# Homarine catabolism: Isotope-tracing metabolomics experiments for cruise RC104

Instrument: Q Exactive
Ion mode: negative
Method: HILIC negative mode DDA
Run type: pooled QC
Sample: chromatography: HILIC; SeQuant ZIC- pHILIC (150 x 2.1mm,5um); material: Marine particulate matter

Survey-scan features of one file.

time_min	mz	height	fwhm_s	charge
14.67	214.0793	1.5e5	48	-
14.67	123.6978	1.5e5	17	-
14.67	123.7199	1.3e5	5	-
14.68	79.9561	1.7e6	12	-
14.68	96.9763	1.2e6	5	-
14.68	292.8948	1.2e6	11	-
14.68	96.7123	9.7e5	6	-
14.68	137.9397	5.5e5	37	-
14.68	218.8938	4.1e5	13	-
14.68	625.7930	2.0e5	11	-
14.68	407.8888	1.3e5	7	-
14.69	96.8697	7.3e5	11	-
14.69	97.0473	5.8e5	4	-
14.69	232.8740	4.9e5	28	-
14.69	61.0361	3.2e5	4	-
14.69	314.8766	3.2e5	14	-
14.69	198.9268	1.9e5	20	-
14.71	96.9429	6.9e5	9	-
14.71	89.9600	2.4e5	9	-
14.71	505.8562	2.1e5	8	-
14.71	174.9365	2.0e5	30	-
14.71	642.8188	1.2e5	10	-
14.72	61.0006	5.8e5	4	-
14.72	96.9438	4.9e5	13	-
14.72	96.9702	2.5e5	23	-
14.72	194.9770	1.2e5	24	-
14.74	96.9766	1.1e6	9	-
14.75	216.8963	2.9e6	28	-
14.75	97.2057	1.4e6	9	-
14.75	61.1150	6.1e5	9	-
14.75	96.9134	2.1e5	12	-
14.75	194.2258	2.1e5	9	-
14.75	195.6316	1.8e5	9	-
14.75	510.7984	1.5e5	6	-
14.75	457.8896	1.4e5	8	-
14.77	61.0008	5.5e5	7	-
14.78	136.9389	4.2e6	38	-
14.78	96.9412	9.7e5	9	-
14.78	218.8941	3.5e5	12	-
14.78	97.2066	2.5e5	7	-
14.79	61.9871	2.7e6	10	-
14.79	96.9526	1.9e6	10	-
14.79	75.0075	2.2e5	30	-
14.79	336.8337	1.7e5	16	-
14.81	96.9679	1.6e6	26	-
14.83	96.9443	3.2e5	20	-
14.84	98.9654	5.5e5	16	-
14.84	138.9348	2.0e5	34	-
14.84	96.9143	1.0e5	11	-
14.88	61.9871	2.6e6	5	-
14.88	255.2328	1.6e5	14	-
14.89	61.0168	4.7e5	9	-
14.89	61.1151	2.5e5	18	-
14.91	138.9365	5.6e5	38	-
14.91	256.8767	1.2e5	18	-
14.93	68.0129	1.6e5	17	-
14.94	103.9976	5.2e5	39	-
14.95	61.0363	1.3e5	14	-
15.19	194.9298	1.2e5	41	-
15.23	145.0509	1.4e5	13	-
15.32	61.9870	9.0e5	13	-
15.32	75.9933	3.0e5	32	-
15.35	214.0809	1.1e5	17	-
15.45	61.0004	1.1e5	8	-
15.52	61.9870	9.3e5	8	-
15.59	107.0350	6.7e5	14	-
15.59	145.0509	2.3e5	12	1
15.59	131.0351	1.4e5	11	-
15.59	134.0348	1.2e5	7	-
15.59	118.0398	1.1e5	14	-
15.61	130.0399	1.3e5	11	-
15.61	121.0507	1.1e5	33	-
15.61	107.0431	1.1e5	15	-
15.61	61.0007	1.0e5	19	-
15.66	61.9870	8.7e5	6	-
15.70	75.9933	3.1e5	56	-
15.72	145.0509	1.3e5	8	-
15.74	61.9870	9.2e5	6	-
15.83	214.0806	1.1e5	6	-
15.87	145.0509	1.6e5	9	-
15.87	214.0807	1.3e5	4	-
15.91	61.9870	9.9e5	50	-
16.00	82.0285	1.4e5	39	-
16.02	91.0289	3.4e5	75	-
16.02	145.0509	2.1e5	29	-
16.02	120.0555	1.4e5	46	1
16.02	95.0238	1.1e5	36	-
16.11	131.0351	1.1e5	18	-
16.24	214.0808	1.2e5	29	-
16.43	214.0808	1.3e5	11	-
16.64	214.0806	1.2e5	5	-
16.76	61.0004	1.1e5	13	-
16.79	116.9273	2.1e5	95	-
16.87	214.0810	1.2e5	26	-
16.90	61.0006	1.1e5	30	-
17.02	98.9655	1.1e5	8	-
17.08	145.0509	1.4e5	6	1
17.12	98.9655	1.0e5	13	-
17.37	214.0809	1.5e5	27	-
17.39	75.9933	3.3e5	148	-
17.48	145.0509	1.7e5	40	-
17.48	68.0129	1.5e5	19	-
17.52	94.9917	1.4e5	87	-
17.66	61.9870	7.9e5	9	-
17.73	214.0806	1.2e5	12	-
17.90	61.0008	1.2e5	6	-
17.96	61.9870	7.7e5	14	-
18.01	98.9655	1.0e5	34	-
18.05	61.9870	8.3e5	8	-
18.05	61.0005	1.4e5	13	-
18.14	214.0807	1.1e5	22	-
18.38	145.0509	2.1e5	11	1
18.38	131.0352	1.1e5	13	-
18.40	61.9870	7.9e5	27	-
18.42	214.0806	1.3e5	18	-
18.45	61.0007	1.1e5	13	-
18.66	61.9870	7.4e5	14	-
18.72	214.0810	1.3e5	44	-
18.98	61.9870	7.7e5	16	-
19.00	145.0509	2.1e5	61	-
19.00	131.0351	1.1e5	48	-
19.02	61.0004	1.1e5	10	-
19.15	61.9870	6.8e5	8	-
19.28	61.9870	7.1e5	9	-
19.32	214.0802	1.3e5	24	-
19.35	61.0007	1.3e5	10	-
19.41	61.0167	1.5e5	7	-
19.43	61.9870	7.1e5	5	-
19.45	214.0807	1.3e5	26	-
19.47	61.0005	1.2e5	14	-
19.52	96.9684	2.4e5	282	-
19.56	61.9870	7.7e5	9	-
19.64	61.9870	7.0e5	14	-
19.82	214.0809	1.3e5	12	-
19.85	61.0007	1.1e5	8	-
19.97	61.9870	7.3e5	13	-
20.01	214.0801	1.2e5	16	1
20.04	61.1149	1.0e5	6	-
20.06	61.0005	1.3e5	15	-
20.10	131.0351	1.3e5	31	-
20.10	214.0810	1.3e5	25	1
20.12	96.9588	8.7e5	5	-
20.19	61.9870	6.7e5	9	-
20.21	131.0351	1.6e5	9	-
20.21	61.0004	1.2e5	10	-
20.30	145.0509	3.0e5	28	-
20.34	61.9870	7.0e5	19	-
20.47	61.0005	1.3e5	25	-
20.68	61.9870	6.8e5	17	-
20.77	131.0351	1.6e5	25	-
20.77	61.0007	1.3e5	18	-
20.82	61.0003	1.1e5	8	-
20.83	214.0807	1.3e5	10	-
20.97	61.9870	6.2e5	8	-
20.97	61.0005	1.4e5	10	-
21.03	214.0808	1.1e5	6	-
21.07	61.1149	1.0e5	7	-
21.16	214.0805	1.2e5	18	-
21.18	61.0007	1.2e5	10	-
21.26	61.9870	6.1e5	21	-
21.33	75.9933	3.1e5	83	-
21.40	61.0004	1.1e5	5	-
21.42	61.9870	6.0e5	8	-
21.42	107.0431	1.2e5	69	-
21.42	214.0809	1.1e5	13	-
21.42	175.0616	1.0e5	68	-
21.51	61.0007	1.3e5	11	-
21.51	61.0168	1.0e5	7	-
21.59	132.0556	4.2e5	120	-
21.63	61.0005	1.3e5	9	-
21.65	214.0809	1.1e5	20	1
21.75	61.1150	1.0e5	18	-
21.77	61.9870	6.0e5	19	-
21.79	61.0007	1.3e5	21	-
21.94	132.0555	4.2e5	43	-
21.96	214.0798	1.1e5	24	-
22.04	61.9870	6.3e5	17	-
22.11	61.0005	1.4e5	10	-
22.11	214.0805	1.3e5	36	1
22.18	131.0351	1.9e5	70	-
22.18	75.0074	1.2e5	77	-
22.34	61.0005	1.4e5	14	-
22.42	61.9870	6.2e5	6	-
22.57	61.9870	5.9e5	13	-
22.68	214.0808	1.2e5	18	-
22.68	61.1149	1.1e5	10	-
22.76	61.9870	6.0e5	14	-
22.76	61.0007	1.6e5	11	-
22.76	214.0800	1.2e5	21	-
22.90	132.0556	4.9e5	28	-
22.90	61.1150	1.2e5	12	-
22.92	82.0285	3.3e5	39	-
22.96	192.9717	1.0e5	468	-
23.00	61.9870	6.1e5	7	-
23.00	214.0803	1.2e5	33	1
23.03	75.9933	4.3e5	102	-
23.05	191.9748	1.1e5	383	-
23.09	75.0074	1.7e5	48	-
23.13	61.0168	1.5e5	7	-
23.14	61.0007	1.6e5	24	-
